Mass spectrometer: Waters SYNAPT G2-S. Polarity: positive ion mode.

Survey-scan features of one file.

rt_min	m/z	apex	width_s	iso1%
12.68	386.143	3.8e2	6	-
12.68	269.099	2.8e2	5	-
12.68	371.118	2.6e2	8	-
12.70	415.140	2.3e2	7	-
12.71	196.875	2.2e2	18	-
12.73	537.154	3.3e2	17	-
12.73	415.146	2.6e2	7	-
12.75	643.246	3.8e2	12	-
12.77	423.189	3.4e2	11	-
12.77	419.119	2.5e2	12	-
12.78	328.350	3.5e2	25	-
12.78	355.063	3.2e2	36	-
12.78	557.214	2.7e2	19	-
12.80	695.621	4.6e2	9	-
12.80	815.592	3.0e2	31	-
12.80	247.036	2.6e2	38	-
12.80	152.067	2.2e2	9	-
12.82	515.527	4.8e2	5	-
12.82	212.234	3.8e2	44	-
12.82	707.588	2.8e2	13	-
12.82	130.158	2.3e2	5	-
12.83	189.085	3.1e2	32	-
12.83	831.288	3.0e2	15	-
12.83	175.115	2.8e2	28	-
12.83	708.585	2.5e2	14	-
12.87	361.125	2.7e2	7	-
12.87	374.335	2.2e2	50	-
12.89	515.531	5.1e2	9	-
12.90	318.071	2.9e2	39	-
12.90	479.207	2.3e2	9	-
12.93	182.188	5.5e2	10	-
12.93	194.114	5.4e2	13	-
12.93	766.632	4.8e2	9	-
12.93	403.143	4.0e2	23	-
12.93	266.114	3.4e2	30	-
12.93	352.120	3.3e2	23	-
12.93	336.146	3.1e2	52	-
12.93	296.289	3.0e2	50	-
12.93	311.129	2.7e2	15	-
12.93	252.139	2.6e2	32	-
12.93	709.629	2.5e2	10	-
12.93	706.336	2.4e2	5	-
12.93	217.099	2.2e2	9	-
12.95	833.214	5.4e2	11	-
12.95	295.125	5.3e2	35	-
12.95	387.119	4.1e2	23	-
12.95	386.143	4.0e2	23	-
12.95	317.078	3.3e2	38	-
12.95	269.103	3.2e2	12	-
12.95	800.571	2.7e2	24	-
12.95	338.157	2.7e2	22	-
12.97	682.568	4.4e2	22	36
12.97	707.579	3.9e2	23	-
12.97	335.335	3.2e2	15	-
12.97	371.115	3.0e2	9	-
12.97	258.275	2.8e2	10	-
12.97	281.045	2.7e2	6	-
12.97	393.241	2.3e2	19	-
12.97	470.127	2.3e2	9	-
12.97	506.269	2.2e2	20	-
12.98	237.150	4.6e2	8	-
12.98	526.421	3.7e2	22	-
12.98	152.069	2.7e2	16	-
12.98	753.628	2.7e2	42	-
12.98	332.108	2.6e2	52	-
12.98	332.183	2.4e2	8	-
13.00	346.304	5.3e2	32	-
13.00	696.616	4.6e2	16	-
13.00	693.596	3.8e2	18	-
13.00	261.072	3.8e2	35	-
13.00	447.130	3.6e2	24	-
13.00	557.207	3.5e2	17	-
13.00	324.179	3.3e2	24	-
13.00	643.244	3.1e2	13	-
13.00	414.161	3.1e2	17	-
13.00	252.073	3.0e2	12	-
13.00	233.910	2.7e2	20	-
13.02	612.172	5.5e2	56	-
13.02	306.301	4.2e2	29	-
13.02	111.090	3.7e2	12	-
13.02	544.163	3.3e2	19	-
13.02	401.131	3.0e2	19	-
13.02	625.537	2.6e2	7	-
13.02	559.232	2.6e2	12	-
13.02	259.112	2.3e2	9	-
13.03	835.215	5.1e2	10	-
13.03	360.081	3.3e2	17	-
13.03	373.134	3.1e2	25	-
13.03	322.163	2.6e2	23	-
13.03	186.071	2.2e2	13	-
13.05	472.163	2.8e2	9	-
13.05	144.980	2.7e2	20	-
13.07	752.625	5.3e2	40	-
13.07	688.188	3.9e2	20	-
13.07	431.155	3.5e2	59	-
13.07	488.197	3.0e2	11	-
13.07	286.066	2.7e2	11	-
13.07	173.077	2.3e2	29	-
13.07	502.363	2.2e2	15	-
13.09	399.243	4.7e2	28	-
13.09	290.071	3.4e2	24	-
13.09	659.219	3.1e2	18	-
13.09	745.254	2.9e2	11	-
13.09	403.116	2.7e2	9	-
13.09	129.100	2.3e2	12	-
13.10	600.455	2.9e2	32	-
13.10	674.303	2.6e2	11	-
13.10	199.177	2.5e2	11	-
13.10	815.590	2.3e2	13	-
13.10	744.547	2.2e2	25	-
13.12	432.173	3.7e2	11	-
13.12	677.567	3.4e2	22	-
13.12	848.405	3.1e2	24	-
13.12	724.322	3.0e2	5	-
13.12	290.068	2.3e2	12	-
13.12	667.557	2.2e2	8	-
13.14	240.228	5.1e2	11	-
13.14	133.061	3.0e2	15	-
13.14	122.079	3.0e2	43	-
13.14	311.125	2.4e2	6	-
13.14	309.143	2.4e2	23	-
13.14	225.093	2.3e2	10	-
13.15	439.163	3.3e2	11	-
13.15	404.090	3.3e2	17	-
13.15	371.119	3.2e2	6	-
13.15	329.096	3.0e2	11	-
13.15	468.381	2.9e2	24	-
13.17	705.604	3.8e2	13	-
13.17	355.063	2.4e2	22	-
13.17	158.948	2.4e2	11	-
13.20	330.091	5.4e2	15	-
13.20	814.587	4.8e2	8	-
13.20	232.065	3.4e2	11	-
13.20	387.091	3.3e2	37	-
13.20	333.054	3.0e2	7	-
13.20	190.140	2.6e2	32	-
13.20	742.349	2.4e2	6	-
13.20	268.047	2.4e2	9	-
13.22	127.073	4.4e2	9	-
13.22	210.070	2.8e2	43	-
13.22	261.125	2.3e2	10	-
13.23	377.095	2.3e2	10	-
13.23	744.550	2.2e2	9	-
13.25	377.089	4.3e2	30	-
13.27	454.153	2.8e2	26	-
13.29	517.162	3.7e2	43	-
13.29	448.127	3.1e2	22	-
13.29	337.137	2.5e2	55	-
13.30	419.118	2.7e2	56	-
13.30	345.092	2.6e2	9	-
13.30	332.186	2.5e2	6	-
13.32	762.209	5.2e2	13	-
13.32	761.198	5.0e2	11	-
13.32	432.168	3.1e2	16	-
13.32	707.589	2.9e2	5	-
13.32	705.598	2.7e2	12	-
13.34	417.102	3.4e2	44	-
13.34	470.126	2.7e2	21	-
13.35	774.554	3.2e2	9	-
13.37	360.123	4.2e2	15	-
13.37	303.060	2.6e2	13	-
13.37	252.071	2.4e2	8	-
13.39	316.083	5.3e2	11	-
13.39	180.100	3.8e2	34	-
13.39	229.044	3.7e2	8	-
13.39	269.103	2.9e2	12	-
13.41	190.104	2.9e2	22	-
13.41	408.172	2.3e2	24	-
13.42	116.069	3.3e2	11	-
13.42	335.336	2.8e2	12	-
13.42	415.144	2.8e2	23	-
13.42	432.173	2.4e2	19	-
13.42	268.258	2.3e2	20	-
13.44	557.212	4.0e2	30	-
13.44	682.573	3.4e2	23	-
13.47	573.182	4.4e2	21	-
13.47	528.187	3.3e2	8	-
13.47	677.574	3.2e2	11	-
13.47	258.274	2.7e2	31	-
13.49	348.322	4.6e2	11	-
13.49	229.046	4.5e2	49	-
13.49	393.238	2.3e2	14	-
13.50	330.092	4.6e2	25	-
13.50	237.148	4.5e2	12	-
13.50	834.208	4.1e2	9	-
13.50	443.327	3.3e2	13	-
13.50	175.116	2.7e2	17	-
13.52	724.650	2.5e2	17	-
13.52	232.061	2.3e2	15	-
13.52	354.279	2.2e2	15	-
13.54	360.080	3.9e2	16	-
13.54	306.300	3.6e2	6	-
13.54	363.156	2.7e2	13	-
13.57	374.335	2.8e2	13	-
13.59	302.100	4.8e2	12	-
13.59	763.200	2.5e2	9	-
13.61	810.360	2.3e2	18	-
13.62	348.319	4.9e2	32	-
13.64	310.162	4.9e2	18	-
13.66	317.077	3.9e2	25	-
